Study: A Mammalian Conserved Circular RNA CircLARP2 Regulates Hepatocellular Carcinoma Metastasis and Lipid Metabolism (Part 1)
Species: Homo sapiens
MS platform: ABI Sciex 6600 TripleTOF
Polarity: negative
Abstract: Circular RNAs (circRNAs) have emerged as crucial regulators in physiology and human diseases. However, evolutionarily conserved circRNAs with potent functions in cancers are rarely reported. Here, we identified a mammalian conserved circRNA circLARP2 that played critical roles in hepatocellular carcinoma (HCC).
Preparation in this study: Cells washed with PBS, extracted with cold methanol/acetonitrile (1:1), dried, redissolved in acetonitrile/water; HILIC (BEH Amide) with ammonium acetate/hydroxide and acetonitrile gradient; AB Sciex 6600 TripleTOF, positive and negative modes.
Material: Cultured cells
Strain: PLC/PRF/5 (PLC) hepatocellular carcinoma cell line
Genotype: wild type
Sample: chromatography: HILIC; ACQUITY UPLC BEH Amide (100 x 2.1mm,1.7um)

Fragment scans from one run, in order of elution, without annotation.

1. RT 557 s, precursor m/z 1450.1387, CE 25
strong (>30%): 687.548
medium (5-30%): 168.043
weak (<5%): 78.958 85.946 122.985 236.919 256.803 301.896 373.404 520.763 597.681 688.554 747.571 1001.553 1307.361

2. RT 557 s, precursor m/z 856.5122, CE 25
strong (>30%): 152.995 283.266 419.258 546.285 856.515
medium (5-30%): 78.958 112.985 205.984 262.011 280.023 283.234 327.234 459.252 503.217 546.378 590.253 769.486
weak (<5%): 83.962 187.973 192.988 244.960 309.894 311.258 463.225

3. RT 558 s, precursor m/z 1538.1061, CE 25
strong (>30%): 152.996 283.266 419.259 748.510 835.538
medium (5-30%): 78.958 187.168 223.002 241.012 255.235 281.251 284.270 327.236 420.262 437.272 438.268 687.547 688.557 697.992 747.510 834.538
weak (<5%): 85.243 147.715 202.568 247.643 267.971 301.217 463.227

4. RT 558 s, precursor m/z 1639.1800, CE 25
strong (>30%): 89.024 146.962 174.956 227.203 255.235 716.527 717.527 860.611 861.614
medium (5-30%): 101.024 105.378 113.024 116.456 141.490 151.002 179.056 212.200 253.218 276.600 281.250 283.264 301.952 425.008 798.501 1043.700 1108.417

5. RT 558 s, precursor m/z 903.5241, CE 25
strong (>30%): 835.538
medium (5-30%): 152.996 157.045 241.015 255.235 305.118 387.269 663.756 700.591

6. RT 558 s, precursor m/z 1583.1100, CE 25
strong (>30%): 115.463 138.895 174.958 227.203 243.494 255.235 281.250 327.236 407.871 690.512 699.221 816.568
medium (5-30%): 81.354 93.349 169.223 317.050 428.545 487.827

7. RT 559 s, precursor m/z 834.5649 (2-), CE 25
strong (>30%): 152.996 283.266 419.259 437.269 747.501
medium (5-30%): 78.958 301.219 327.235 463.228 774.548
weak (<5%): 96.969 134.985 241.013 257.228 284.269 368.108 391.228 420.263 481.239 490.332 748.502

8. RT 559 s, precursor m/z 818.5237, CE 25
strong (>30%): 112.985
medium (5-30%): 117.152 253.219 281.251 282.254 283.252 284.249 303.235 327.235 328.239 365.447 580.257

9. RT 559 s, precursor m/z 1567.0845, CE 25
strong (>30%): 152.996 283.266 419.259 748.504 835.536
medium (5-30%): 78.958 96.969 241.014 255.235 281.251 284.270 327.234 420.260 437.272 747.499 834.533 861.555
weak (<5%): 98.762 100.802 197.425 217.183 271.304 297.041 391.226 420.203 438.276 772.128

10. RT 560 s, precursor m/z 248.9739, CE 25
strong (>30%): 248.974
weak (<5%): 140.822 170.109 174.100

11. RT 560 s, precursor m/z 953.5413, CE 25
strong (>30%): 885.553
medium (5-30%): 152.996 241.013 283.266 301.904 303.234 419.258 581.313 906.573
weak (<5%): 398.216

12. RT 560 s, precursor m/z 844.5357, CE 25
strong (>30%): 112.985
weak (<5%): 253.218 716.521

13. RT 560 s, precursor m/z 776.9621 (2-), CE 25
strong (>30%): 253.218 255.234 281.250 716.527 717.531
medium (5-30%): 227.202 254.222 256.238 480.310
weak (<5%): 78.959 168.043 224.069 228.206 282.252 301.945 452.281 462.301 478.296 506.328 717.677

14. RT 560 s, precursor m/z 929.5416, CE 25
strong (>30%): 861.555
medium (5-30%): 241.013 241.269 281.250 617.212

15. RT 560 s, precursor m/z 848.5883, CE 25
strong (>30%): 152.996 283.269 327.236 419.259 747.498 788.558
medium (5-30%): 78.958 241.011 377.992 437.268 478.334 788.244

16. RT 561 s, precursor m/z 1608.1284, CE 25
strong (>30%): 253.218 255.234 281.251 327.235 716.529 816.559 1268.450
medium (5-30%): 117.142 177.664 238.612 722.179 1228.718

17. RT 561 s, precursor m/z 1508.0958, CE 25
strong (>30%): 253.218 255.234 716.527
medium (5-30%): 227.202 281.250 480.311
weak (<5%): 168.043 224.070 452.278 478.295 717.534 776.551

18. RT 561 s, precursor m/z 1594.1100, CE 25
strong (>30%): 281.250 861.552 862.557
medium (5-30%): 78.958 152.995 223.001 241.013 282.253 417.244 579.299 580.301
weak (<5%): 102.324 154.000 163.894 192.118 215.500 418.243 1166.586 1463.251

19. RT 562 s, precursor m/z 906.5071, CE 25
strong (>30%): 174.956 860.617
medium (5-30%): 89.024 101.024 113.023 119.034 143.035 146.961 179.056 536.509
weak (<5%): 93.092 129.989 171.822 301.883

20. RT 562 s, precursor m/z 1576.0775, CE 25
strong (>30%): 112.985
medium (5-30%): 253.220 255.234 716.528
weak (<5%): 95.848 144.703 270.288 520.509 546.063 585.253 700.201 750.286 985.571

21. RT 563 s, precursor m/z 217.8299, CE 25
strong (>30%): 101.908 111.490 150.222 164.305

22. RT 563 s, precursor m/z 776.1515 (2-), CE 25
strong (>30%): 253.218 255.234 716.527
medium (5-30%): 227.202 281.250 480.312
weak (<5%): 168.043 224.070 452.283 462.303 478.298

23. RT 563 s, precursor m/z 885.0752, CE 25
strong (>30%): 241.013 283.265 303.234 419.259 581.313
medium (5-30%): 78.958 152.996 223.002 259.023 259.244 297.040 599.323 601.283
weak (<5%): 84.896 96.969 134.985 205.195 283.230 315.050 437.271 439.226 646.867 729.224 843.246

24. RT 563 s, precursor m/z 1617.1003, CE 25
strong (>30%): 885.554
medium (5-30%): 152.996 241.013 283.265 303.234 419.259 581.313
weak (<5%): 78.958 223.002 259.023 259.243 297.040 599.321 601.281 886.557

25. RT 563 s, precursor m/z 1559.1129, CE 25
strong (>30%): 253.218 255.234 303.234 716.527 717.532 766.542 767.548
medium (5-30%): 205.388 227.202 254.223 256.238 281.251 304.238 379.770 480.314
weak (<5%): 75.627 87.312 88.789 138.572 161.575 454.618 481.314 776.520

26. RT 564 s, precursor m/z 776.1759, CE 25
strong (>30%): 253.218 255.234 716.527
medium (5-30%): 227.202 281.250
weak (<5%): 168.043 224.071 462.300 480.311

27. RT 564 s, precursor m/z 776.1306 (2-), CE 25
strong (>30%): 253.218 255.234 716.527
medium (5-30%): 227.202 281.250 480.311
weak (<5%): 168.043 224.070 462.301 478.294

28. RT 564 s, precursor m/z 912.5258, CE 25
strong (>30%): 152.996 241.012 283.265 309.281 329.249
medium (5-30%): 78.958 112.985 223.002 242.016 259.023 284.269 297.038 303.234 304.238 310.285 330.254 419.262 420.263 445.274 446.275 581.314 582.316 608.335
weak (<5%): 96.969 224.007 315.051 600.322 607.333

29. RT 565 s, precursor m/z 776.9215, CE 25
strong (>30%): 253.218 255.234 716.527
medium (5-30%): 227.202 254.221 281.250 717.531
weak (<5%): 168.043 224.069 256.237 282.253 480.313

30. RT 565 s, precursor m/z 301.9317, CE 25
strong (>30%): 84.166 91.289 99.948 127.706 177.334
